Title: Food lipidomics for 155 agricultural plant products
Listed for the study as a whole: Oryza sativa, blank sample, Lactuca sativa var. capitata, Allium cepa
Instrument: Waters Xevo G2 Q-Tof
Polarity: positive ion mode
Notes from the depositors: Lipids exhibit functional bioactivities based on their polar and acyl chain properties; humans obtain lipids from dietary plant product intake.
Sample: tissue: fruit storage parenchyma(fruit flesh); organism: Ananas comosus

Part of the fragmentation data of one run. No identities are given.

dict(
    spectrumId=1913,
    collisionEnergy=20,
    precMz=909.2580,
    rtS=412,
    mass=[147.0573,147.0672,207.0333,209.0235,221.0829,222.0880,223.0818,267.0017,281.0505,282.0504,283.0506,295.1003,328.9512,341.0172,342.0147,343.0151,355.0721,356.0466,356.0722,357.0556,357.0685,358.0682,429.0874,430.0922,431.0873,432.0912,907.2679,909.2578],
    height=[15,11,25,9,69,20,18,20,59,31,23,10,10,87,60,51,100,14,73,23,67,20,78,69,79,22,13,58]
)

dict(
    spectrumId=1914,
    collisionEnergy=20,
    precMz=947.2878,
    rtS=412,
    mass=[132.9417,269.1789,326.6948,443.3493,603.5938],
    height=[25,21,28,21,100]
)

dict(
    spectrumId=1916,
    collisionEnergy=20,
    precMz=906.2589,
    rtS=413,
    mass=[147.0586,147.0670,207.0325,208.0315,221.0838,222.0858,223.0830,266.9994,281.0516,282.0540,283.0493,295.1005,296.1014,326.9659,341.0179,342.0186,343.0149,355.0700,356.0698,357.0679,369.1171,400.9857,415.0417,429.0877,430.0876,431.0839,503.1063,906.2635],
    height=[4,11,19,3,51,11,4,18,45,12,7,13,3,4,66,23,10,95,30,15,3,9,8,100,36,19,4,32]
)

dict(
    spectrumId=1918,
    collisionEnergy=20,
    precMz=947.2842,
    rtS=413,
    mass=[248.8021,277.2090,419.9793,614.2452,709.6235],
    height=[7,7,9,11,100]
)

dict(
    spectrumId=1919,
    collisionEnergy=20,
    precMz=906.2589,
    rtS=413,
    mass=[147.0652,207.0328,221.0838,222.0872,223.0819,267.0001,267.9946,281.0513,282.0446,282.0583,283.0495,295.1044,326.9682,341.0183,342.0187,343.0154,355.0703,356.0701,357.0667,400.9901,401.9955,415.0384,429.0905,430.0873,431.0897,503.1107,504.1053,906.2599],
    height=[14,18,54,10,3,13,4,47,7,8,5,12,3,62,16,11,100,31,12,6,3,7,91,39,19,5,4,32]
)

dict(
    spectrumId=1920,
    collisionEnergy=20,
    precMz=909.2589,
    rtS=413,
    mass=[147.0655,207.0271,207.0378,209.0345,221.0831,222.0783,222.0888,223.0803,223.0909,266.9987,268.9961,281.0496,282.0518,283.0511,295.1087,341.0199,342.0177,343.0131,355.0711,356.0672,357.0653,358.0698,429.0865,430.0888,431.0875,432.0808,907.2711,909.2643],
    height=[34,10,11,7,54,10,18,11,7,13,10,67,21,17,9,57,40,29,100,54,48,16,71,65,58,10,9,38]
)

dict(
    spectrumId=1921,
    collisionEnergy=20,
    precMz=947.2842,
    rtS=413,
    mass=[109.1023,313.2379,353.7621,519.1272,947.2746],
    height=[84,43,41,51,100]
)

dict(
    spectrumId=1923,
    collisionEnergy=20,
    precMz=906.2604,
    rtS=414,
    mass=[147.0656,207.0329,221.0841,222.0797,222.0902,266.9988,281.0524,282.0541,295.0947,295.1084,326.9496,340.9724,341.0176,342.0192,343.0128,355.0703,356.0718,357.0563,357.0835,369.1271,400.9884,415.0425,429.0884,430.0748,430.0949,431.0886,503.1111,906.2587],
    height=[18,17,56,5,6,17,44,12,6,6,3,3,63,22,6,100,29,12,5,3,8,6,96,13,22,12,5,34]
)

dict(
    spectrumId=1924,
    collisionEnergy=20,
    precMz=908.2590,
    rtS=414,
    mass=[147.0658,207.0304,221.0842,222.0722,222.0853,223.0826,267.0002,268.0053,281.0503,282.0494,283.0564,295.1017,341.0163,342.0182,343.0143,355.0702,356.0709,357.0705,358.0701,400.9887,429.0874,430.0894,431.0914,432.0811,432.0948,503.1086,906.2556,908.2615],
    height=[26,28,69,6,23,12,15,7,59,18,9,14,80,46,25,100,58,39,11,8,90,70,40,8,14,8,7,44]
)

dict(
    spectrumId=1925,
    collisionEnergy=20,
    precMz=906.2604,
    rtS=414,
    mass=[147.0654,207.0318,208.0189,221.0846,222.0852,223.0776,266.9973,281.0507,282.0509,283.0574,295.1017,326.9686,341.0177,342.0201,343.0143,355.0702,356.0706,357.0697,369.1238,400.9832,415.0300,416.0403,429.0897,430.0877,431.0883,503.1021,503.1238,906.2500],
    height=[18,23,4,64,13,3,18,63,15,5,13,6,74,21,9,94,31,14,2,9,6,3,100,47,21,2,3,28]
)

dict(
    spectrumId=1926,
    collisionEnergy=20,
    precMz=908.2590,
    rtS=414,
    mass=[147.0594,147.0663,207.0312,221.0844,222.0806,266.9929,267.0047,281.0498,282.0533,295.1057,296.1063,341.0178,342.0181,343.0065,343.0221,355.0585,355.0727,356.0722,357.0659,400.9859,415.0339,429.0895,430.0894,431.0868,432.0876,503.0956,906.2645,908.2628],
    height=[13,19,28,76,18,15,14,57,28,8,8,100,48,19,15,33,88,65,35,12,13,88,69,51,11,9,9,47]
)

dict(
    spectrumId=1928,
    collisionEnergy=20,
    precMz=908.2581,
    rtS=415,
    mass=[147.0629,207.0332,207.0423,221.0845,222.0879,223.0816,267.0022,268.9905,281.0512,282.0527,282.0640,295.1055,341.0180,342.0192,343.0094,343.0243,355.0677,356.0708,357.0672,358.0685,401.9879,429.0915,430.0736,430.0887,431.0856,432.0799,906.2753,908.2559],
    height=[12,26,9,66,23,7,17,6,48,26,9,9,75,32,10,8,100,55,32,11,8,81,15,40,35,7,13,34]
)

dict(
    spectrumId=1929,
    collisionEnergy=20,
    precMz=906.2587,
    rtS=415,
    mass=[147.0648,148.0663,207.0334,221.0845,222.0753,222.0871,266.9918,267.0031,281.0483,282.0512,295.1044,324.9774,341.0167,342.0187,343.0179,355.0692,356.0691,357.0661,369.1176,400.9814,415.0313,429.0896,430.0879,431.0814,431.0996,503.1131,504.1109,906.2678],
    height=[19,5,27,61,6,13,9,9,63,8,12,5,72,21,10,90,30,16,5,8,5,100,51,17,6,8,6,39]
)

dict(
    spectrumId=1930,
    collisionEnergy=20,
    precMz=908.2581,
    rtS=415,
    mass=[147.0651,207.0341,221.0848,222.0869,223.0840,266.9961,268.0023,281.0511,282.0527,283.0459,295.1047,341.0168,342.0207,343.0124,344.0254,355.0432,355.0714,356.0671,357.0670,358.0693,400.9918,415.0411,429.0893,430.0896,431.0840,433.0839,491.0258,908.2601],
    height=[20,25,63,19,11,29,10,43,23,7,12,71,30,21,6,8,100,63,32,10,8,7,82,49,49,4,5,36]
)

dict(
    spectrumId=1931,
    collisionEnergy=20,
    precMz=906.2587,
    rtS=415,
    mass=[147.0667,190.9693,207.0310,221.0613,221.0849,221.0949,222.0848,223.0852,266.9997,281.0505,282.0513,283.0521,295.1009,326.9686,341.0168,342.0177,343.0193,355.0677,356.0717,357.0688,400.9873,415.0352,429.0886,430.0892,431.0882,503.0973,504.1051,505.8242],
    height=[12,3,14,3,49,14,13,3,12,43,13,3,11,4,50,19,9,100,26,10,5,4,83,31,15,3,2,4]
)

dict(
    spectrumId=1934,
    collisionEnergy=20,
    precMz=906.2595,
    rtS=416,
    mass=[147.0648,207.0343,208.0297,221.0836,222.0507,222.0861,267.0004,281.0529,282.0515,295.1057,324.9878,326.9640,341.0182,342.0125,342.0391,343.0161,355.0706,356.0731,357.0611,357.0752,400.9778,415.0435,429.0891,430.0933,431.0848,431.1045,503.1000,906.2635],
    height=[29,28,4,41,8,10,12,40,13,6,4,5,66,20,4,8,94,42,7,6,11,9,100,34,13,4,6,27]
)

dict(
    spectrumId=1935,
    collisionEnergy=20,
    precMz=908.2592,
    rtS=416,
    mass=[147.0653,149.0519,207.0361,221.0853,222.0814,223.0683,223.0858,267.0040,281.0509,282.0452,282.0631,283.0513,341.0174,342.0147,343.0144,355.0373,355.0715,356.0678,357.0754,400.9888,415.0457,429.0920,430.0897,431.0854,431.1030,432.0819,906.2670,908.2727],
    height=[43,7,10,67,10,10,6,30,34,7,8,11,56,41,27,10,100,64,36,7,7,78,58,18,14,20,7,25]
)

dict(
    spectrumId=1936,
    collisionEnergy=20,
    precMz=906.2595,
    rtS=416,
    mass=[147.0659,207.0312,221.0846,222.0887,266.9977,281.0503,282.0527,295.1020,299.0596,341.0176,342.0142,342.0329,343.0083,355.0681,356.0595,356.0810,357.0528,357.0757,371.1333,400.9953,415.0336,429.0859,429.1150,430.0907,431.0762,431.0926,574.4706,906.2571],
    height=[13,21,53,9,19,64,15,13,5,61,14,5,9,100,28,22,7,13,13,12,14,86,9,46,13,10,6,41]
)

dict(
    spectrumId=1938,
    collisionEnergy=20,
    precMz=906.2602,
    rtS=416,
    mass=[147.0650,207.0336,221.0757,221.0854,221.0967,222.0824,266.9976,281.0529,282.0534,295.1041,340.9799,341.0161,341.0398,342.0071,342.0199,355.0695,356.0514,356.0701,357.0694,400.9942,415.0426,429.0653,429.0893,429.1203,430.0876,431.0997,891.2607,906.2620],
    height=[18,11,26,23,8,12,21,62,15,16,12,58,10,7,14,100,6,28,13,7,8,14,75,7,38,10,16,42]
)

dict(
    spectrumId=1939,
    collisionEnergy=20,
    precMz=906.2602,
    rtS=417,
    mass=[147.0688,207.0374,221.0753,221.0858,266.9987,267.0096,268.0004,281.0523,282.0539,295.1017,341.0150,341.9933,342.0178,343.0286,355.0695,356.0577,356.0742,357.0593,357.0759,400.9756,401.9917,429.0856,430.0909,431.0772,431.1026,503.1071,651.1391,906.2698],
    height=[15,5,13,34,6,5,6,62,28,5,57,15,30,7,100,14,17,7,5,5,7,88,24,14,9,5,12,21]
)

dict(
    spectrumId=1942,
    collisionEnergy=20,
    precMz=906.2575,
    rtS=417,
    mass=[147.0683,207.0286,221.0849,221.1215,222.0890,266.9989,270.9313,281.0525,282.0488,282.0812,295.1033,297.0939,341.0193,342.0130,343.0233,355.0248,355.0694,356.0677,356.0803,357.0592,357.0777,369.1333,429.0890,430.0906,431.0878,431.1049,505.0949,906.2528],
    height=[16,7,44,3,4,8,9,34,12,4,5,14,49,11,3,3,100,19,12,11,4,5,76,18,14,5,3,16]
)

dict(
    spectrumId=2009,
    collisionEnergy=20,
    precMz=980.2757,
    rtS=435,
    mass=[147.0646,147.0716,207.0334,221.0857,222.0910,266.9949,281.0510,282.0499,295.0988,295.1134,326.9636,341.0176,342.0175,343.0181,355.0684,356.0673,356.0835,369.1189,400.9844,415.0354,429.0561,429.0877,430.0870,431.0803,503.1027,503.1277,504.1098,980.2706],
    height=[23,16,14,46,6,11,100,25,11,4,5,61,11,5,70,16,9,5,6,8,10,58,26,4,19,14,21,37]
)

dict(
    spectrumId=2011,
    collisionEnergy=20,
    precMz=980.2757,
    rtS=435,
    mass=[147.0665,207.0199,207.0307,221.0843,266.9934,267.0098,281.0190,281.0517,282.0523,283.0502,295.0962,326.9680,341.0185,342.0191,343.0152,355.0711,356.0681,357.0657,369.1203,415.0349,416.0367,429.0858,430.0872,430.1396,431.0855,503.0889,503.1092,504.0972],
    height=[20,5,22,57,7,6,9,100,25,5,8,5,62,20,7,77,24,8,9,15,7,71,22,6,10,12,30,17]
)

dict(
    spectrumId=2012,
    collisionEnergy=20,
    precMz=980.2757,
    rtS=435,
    mass=[147.0656,207.0334,207.0440,221.0840,222.0852,267.0022,281.0509,282.0525,283.0538,295.1029,341.0187,342.0085,342.0247,343.0212,355.0688,356.0654,356.0800,357.0591,357.0730,415.0409,416.0420,429.0899,430.0862,431.0735,431.0929,503.1089,504.1093,505.1045],
    height=[11,20,7,54,6,7,100,22,7,12,39,8,7,6,65,11,6,5,6,11,5,58,22,5,6,32,14,6]
)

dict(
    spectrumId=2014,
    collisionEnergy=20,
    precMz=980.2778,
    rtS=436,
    mass=[147.0664,207.0330,221.0682,221.0852,222.0848,223.0813,266.9984,281.0511,282.0501,282.0627,283.0546,295.0917,295.1047,326.9672,341.0177,342.0205,355.0700,356.0597,356.0753,357.0669,415.0376,416.0435,429.0893,430.0887,431.0898,503.1062,504.1060,980.2795],
    height=[18,22,10,49,11,5,7,100,21,8,5,7,10,6,48,15,67,7,12,8,18,4,61,28,8,32,14,41]
)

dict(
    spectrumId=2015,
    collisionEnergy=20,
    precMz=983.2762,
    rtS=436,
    mass=[147.0658,207.0325,221.0867,222.0877,281.0517,282.0505,283.0491,295.1040,341.0186,342.0123,343.0218,355.0692,356.0698,357.0675,415.0365,416.0357,429.0897,430.0867,431.0746,431.0940,432.0863,503.1034,504.1065,504.1234,505.1078,506.0995,981.2775,983.2697],
    height=[24,21,62,21,100,50,42,11,36,25,17,55,35,32,15,13,52,41,16,16,13,18,16,11,21,11,16,32]
)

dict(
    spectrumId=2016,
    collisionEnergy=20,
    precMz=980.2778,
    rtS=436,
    mass=[147.0661,207.0318,221.0849,222.0784,222.0892,267.0001,281.0514,282.0526,283.0504,295.1010,326.9665,341.0192,342.0134,343.0176,355.0695,356.0706,357.0643,369.1202,415.0399,416.0264,429.0887,430.0892,431.0770,431.0986,503.1034,504.1062,505.0969,980.2720],
    height=[22,24,52,4,7,10,100,25,6,15,4,46,17,4,62,18,6,5,16,3,60,23,4,6,37,14,8,34]
)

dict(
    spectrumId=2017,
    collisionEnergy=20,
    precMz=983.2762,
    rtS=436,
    mass=[147.0676,207.0305,221.0859,222.0864,223.0831,281.0521,282.0508,283.0428,283.0550,284.0472,295.1012,341.0176,342.0188,343.0167,355.0701,356.0706,357.0669,415.0382,416.0391,429.0890,430.0874,431.0875,432.0801,503.1064,504.1033,505.1008,981.2754,983.2720],
    height=[29,19,67,15,21,100,44,14,20,9,14,45,30,21,77,34,35,16,10,40,46,44,10,19,22,23,21,49]
)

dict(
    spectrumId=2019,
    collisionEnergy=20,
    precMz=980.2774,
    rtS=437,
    mass=[147.0667,207.0327,221.0837,222.0832,223.0867,267.0009,281.0517,282.0529,283.0498,295.1029,326.9648,341.0175,342.0187,343.0152,355.0693,356.0703,357.0729,369.1200,400.9822,415.0401,416.0362,429.0895,430.0902,431.0858,503.1048,504.1084,505.1099,980.2773],
    height=[18,19,51,6,5,9,100,21,8,13,4,50,13,6,59,20,8,5,4,21,6,68,24,14,36,12,7,28]
)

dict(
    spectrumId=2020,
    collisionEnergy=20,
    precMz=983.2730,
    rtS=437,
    mass=[147.0668,148.0656,207.0312,221.0841,222.0855,223.0850,281.0523,282.0529,283.0489,295.1022,296.1009,341.0167,342.0203,343.0159,355.0690,356.0723,357.0681,415.0383,429.0909,430.0879,431.0893,432.0948,503.0952,503.1162,504.1046,505.1068,981.2820,983.2742],
    height=[26,11,20,61,26,12,100,46,45,12,12,48,27,21,64,33,38,16,56,36,30,10,17,12,15,23,23,37]
)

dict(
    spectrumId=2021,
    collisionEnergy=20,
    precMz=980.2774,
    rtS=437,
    mass=[147.0668,207.0332,221.0847,222.0875,266.9998,281.0504,282.0503,283.0476,295.1024,326.9650,340.9914,341.0182,342.0176,343.0189,355.0694,356.0699,357.0675,369.1116,415.0388,416.0339,429.0869,430.0902,431.0894,503.1060,504.1043,504.1284,505.1037,980.2741],
    height=[18,17,54,9,7,100,25,10,12,4,7,49,12,6,70,16,7,7,14,5,66,23,10,38,14,5,8,35]
)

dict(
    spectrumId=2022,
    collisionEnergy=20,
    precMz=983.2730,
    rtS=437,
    mass=[147.0662,207.0329,221.0853,222.0831,223.0807,281.0503,282.0519,283.0482,295.1018,341.0186,342.0163,343.0154,344.0136,355.0692,356.0687,357.0603,357.0769,415.0400,429.0867,430.0779,430.0970,431.0859,432.0893,503.1070,504.1100,505.1056,981.2870,983.2808],
    height=[20,21,55,19,17,100,52,35,13,36,25,22,12,50,34,11,14,11,34,17,26,33,11,21,21,23,21,42]
)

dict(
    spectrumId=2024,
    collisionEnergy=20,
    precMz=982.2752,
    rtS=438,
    mass=[147.0665,207.0332,221.0853,222.0778,222.0873,223.0856,266.9980,281.0505,282.0527,283.0484,295.1023,341.0167,342.0190,343.0164,355.0683,356.0677,357.0652,415.0405,416.0349,429.0872,430.0884,431.0853,432.0801,503.1087,504.1103,505.1034,980.2699,982.2764],
    height=[17,16,52,6,13,7,7,100,34,23,17,45,20,13,61,29,17,11,7,52,34,22,6,26,20,14,11,35]
)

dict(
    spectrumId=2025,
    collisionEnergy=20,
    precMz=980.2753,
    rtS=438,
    mass=[147.0667,207.0331,221.0850,222.0775,222.0916,266.9981,281.0510,282.0504,283.0487,295.1054,326.9698,341.0187,342.0193,355.0685,356.0685,357.0675,369.1202,401.9880,415.0368,416.0425,429.0896,430.0862,431.0883,503.1047,504.0935,504.1173,505.1123,980.2783],
    height=[20,18,50,8,4,11,100,28,11,14,6,52,12,68,21,9,7,4,18,6,71,26,8,38,7,8,7,37]
)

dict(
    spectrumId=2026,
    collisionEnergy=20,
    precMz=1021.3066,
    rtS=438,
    mass=[108.8808],
    height=[100]
)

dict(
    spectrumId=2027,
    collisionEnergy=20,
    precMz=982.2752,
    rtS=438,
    mass=[147.0661,207.0349,221.0852,222.0854,223.0823,266.9983,281.0505,282.0527,283.0499,295.1035,341.0175,342.0178,343.0186,355.0706,356.0692,357.0662,370.1226,415.0370,416.0410,429.0871,430.0897,431.0902,503.0908,503.1078,504.1078,505.1052,980.2827,982.2693],
    height=[21,16,46,14,9,13,100,28,12,10,49,19,14,53,24,14,6,15,10,53,32,17,9,23,20,12,11,34]
)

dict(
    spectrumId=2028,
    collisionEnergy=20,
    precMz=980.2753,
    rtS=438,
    mass=[147.0656,207.0342,221.0850,222.0873,223.0812,267.0022,281.0518,282.0528,283.0490,295.1044,326.9634,341.0176,342.0187,343.0161,355.0686,356.0703,357.0681,369.1215,400.9844,415.0348,416.0406,429.0876,430.0918,431.0864,503.1071,504.1101,505.1058,980.2796],
    height=[16,18,55,10,3,9,100,21,7,15,4,53,11,3,62,18,6,6,4,15,5,64,19,11,35,13,5,33]
)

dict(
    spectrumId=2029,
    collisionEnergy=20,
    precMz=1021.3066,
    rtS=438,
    mass=[589.2266],
    height=[100]
)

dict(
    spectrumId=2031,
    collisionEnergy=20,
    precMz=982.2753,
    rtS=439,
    mass=[147.0665,207.0335,221.0843,222.0871,223.0794,266.9971,281.0520,282.0518,283.0493,295.1036,326.9637,341.0179,342.0195,343.0167,355.0698,356.0710,357.0663,369.1150,415.0398,416.0382,429.0883,430.0895,431.0865,503.1049,504.1077,505.1066,980.2698,982.2742],
    height=[21,21,53,17,7,8,100,30,17,14,8,50,20,13,52,25,17,7,15,8,58,34,27,40,20,12,14,32]
)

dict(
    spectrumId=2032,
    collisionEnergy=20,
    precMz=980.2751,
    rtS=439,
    mass=[147.0666,207.0339,221.0846,222.0791,222.0918,266.9990,281.0518,282.0529,283.0499,295.1020,326.9641,341.0168,341.0286,342.0170,355.0705,356.0724,357.0798,369.1139,415.0259,415.0394,417.0293,429.0867,430.0930,431.0871,503.1088,504.1082,505.1044,980.2786],
    height=[20,21,53,10,5,12,100,25,7,19,6,45,17,14,67,19,4,4,5,11,4,75,20,8,35,18,7,41]
)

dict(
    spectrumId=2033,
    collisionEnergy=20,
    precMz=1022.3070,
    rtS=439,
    mass=[547.3919,587.1128,883.8170],
    height=[82,100,91]
)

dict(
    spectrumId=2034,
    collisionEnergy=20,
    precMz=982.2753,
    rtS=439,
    mass=[147.0670,207.0322,221.0853,222.0842,223.0838,267.0013,281.0520,282.0517,283.0493,295.1033,341.0175,342.0169,343.0197,355.0685,356.0706,357.0711,415.0380,416.0349,417.0361,429.0876,430.0903,431.0874,432.0838,503.1087,504.1092,505.1028,980.2789,982.2741],
    height=[19,17,63,19,9,12,100,32,18,14,49,19,18,53,30,18,11,8,7,61,33,25,7,29,24,11,10,40]
)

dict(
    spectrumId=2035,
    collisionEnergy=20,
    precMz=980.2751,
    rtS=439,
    mass=[147.0667,207.0331,221.0840,222.0849,266.9976,281.0502,282.0520,283.0492,295.1039,326.9621,341.0171,342.0189,343.0016,343.0233,355.0708,356.0674,357.0705,369.1240,415.0310,415.0469,416.0404,429.0880,430.0877,431.0865,503.1050,504.1031,505.1081,980.2774],
    height=[24,21,57,15,11,100,25,7,12,5,59,14,5,4,74,22,9,6,15,7,5,71,24,7,41,13,8,45]
)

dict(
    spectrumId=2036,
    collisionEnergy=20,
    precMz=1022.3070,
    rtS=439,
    mass=[294.9472,331.2684,591.5444,703.0084,1019.7697],
    height=[64,100,48,43,57]
)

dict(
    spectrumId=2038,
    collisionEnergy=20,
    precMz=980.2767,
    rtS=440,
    mass=[147.0663,207.0334,221.0843,222.0840,223.0747,267.0007,281.0511,282.0512,283.0567,295.1020,326.9693,341.0186,342.0188,343.0070,355.0688,356.0708,357.0695,400.9864,415.0222,415.0403,416.0359,429.0858,430.0867,431.0682,503.1042,504.1119,505.1076,980.2748],
    height=[14,12,41,9,4,6,100,12,4,9,4,47,10,4,61,13,7,4,3,11,3,62,23,4,36,10,5,29]
)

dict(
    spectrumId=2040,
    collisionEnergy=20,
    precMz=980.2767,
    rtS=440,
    mass=[147.0654,207.0319,208.0308,221.0857,222.0849,267.0016,281.0507,282.0518,283.0474,295.1028,341.0181,342.0195,355.0711,356.0675,357.0708,369.1186,415.0229,415.0450,416.0295,429.0865,430.0887,430.1068,431.0891,503.1080,504.1097,505.1071,963.2269,980.2748],
    height=[17,22,5,61,9,6,100,24,12,11,47,18,64,16,10,6,5,10,5,81,23,7,8,44,13,7,6,35]
)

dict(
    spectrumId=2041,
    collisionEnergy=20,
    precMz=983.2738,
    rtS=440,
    mass=[147.0664,207.0341,221.0857,222.0880,223.0799,267.9967,281.0518,282.0450,282.0593,283.0478,295.0987,341.0195,342.0180,343.0208,355.0692,356.0711,357.0652,415.0363,416.0348,429.0848,430.0844,431.0827,503.1018,504.1113,505.1005,506.0961,981.2733,983.2686],
    height=[39,29,76,23,13,9,100,33,26,40,13,35,19,27,60,52,36,18,16,53,34,42,21,21,38,16,31,48]
)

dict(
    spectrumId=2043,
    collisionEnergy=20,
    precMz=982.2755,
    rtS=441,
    mass=[147.0653,207.0319,221.0850,222.0858,223.0825,281.0517,282.0519,283.0477,295.1042,341.0208,342.0188,355.0680,356.0666,356.0850,357.0679,415.0363,417.0263,429.0658,429.0890,430.0871,431.0797,431.0980,503.0880,503.1121,504.1082,505.1152,980.2864,982.2729],
    height=[18,24,60,13,17,100,44,25,18,58,18,82,30,20,24,11,13,23,58,44,24,10,11,18,22,18,11,40]
)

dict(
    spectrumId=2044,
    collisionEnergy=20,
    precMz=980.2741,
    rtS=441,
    mass=[147.0622,147.0693,207.0227,207.0330,221.0807,221.0922,222.0842,267.0019,281.0511,282.0533,283.0403,283.0595,295.0905,295.1049,296.1115,341.0201,342.0287,355.0690,356.0706,369.1175,415.0397,429.0891,430.0909,431.0796,503.1081,504.1061,505.1069,980.2866],
    height=[8,18,8,20,46,16,12,10,100,22,9,7,8,12,5,48,7,70,14,5,17,69,20,8,33,13,9,31]
)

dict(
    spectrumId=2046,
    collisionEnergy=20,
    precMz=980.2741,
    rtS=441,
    mass=[147.0634,147.0710,207.0320,221.0781,221.0902,222.0882,266.9986,281.0523,282.0504,283.0557,295.1025,326.9708,340.9715,341.0203,342.0222,343.0152,355.0716,356.0707,357.0658,369.1360,415.0354,429.0881,430.0895,431.0877,490.5727,503.1036,504.1097,505.1075],
    height=[10,12,18,46,29,14,20,100,19,10,14,7,9,58,16,7,73,22,13,4,16,83,26,17,13,43,23,12]
)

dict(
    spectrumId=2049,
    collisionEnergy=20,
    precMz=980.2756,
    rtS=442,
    mass=[147.0703,207.0370,221.0854,222.0870,223.0859,281.0524,282.0483,295.1061,326.9655,340.8664,341.0173,341.9879,342.0161,355.0712,356.0731,357.0591,357.0776,400.9854,415.0405,429.0878,430.0701,430.0965,431.0891,503.1058,504.1284,505.0773,505.1094,980.2667],
    height=[11,21,43,6,6,100,13,10,6,7,57,7,24,57,8,10,6,8,12,53,18,17,8,32,7,6,5,23]
)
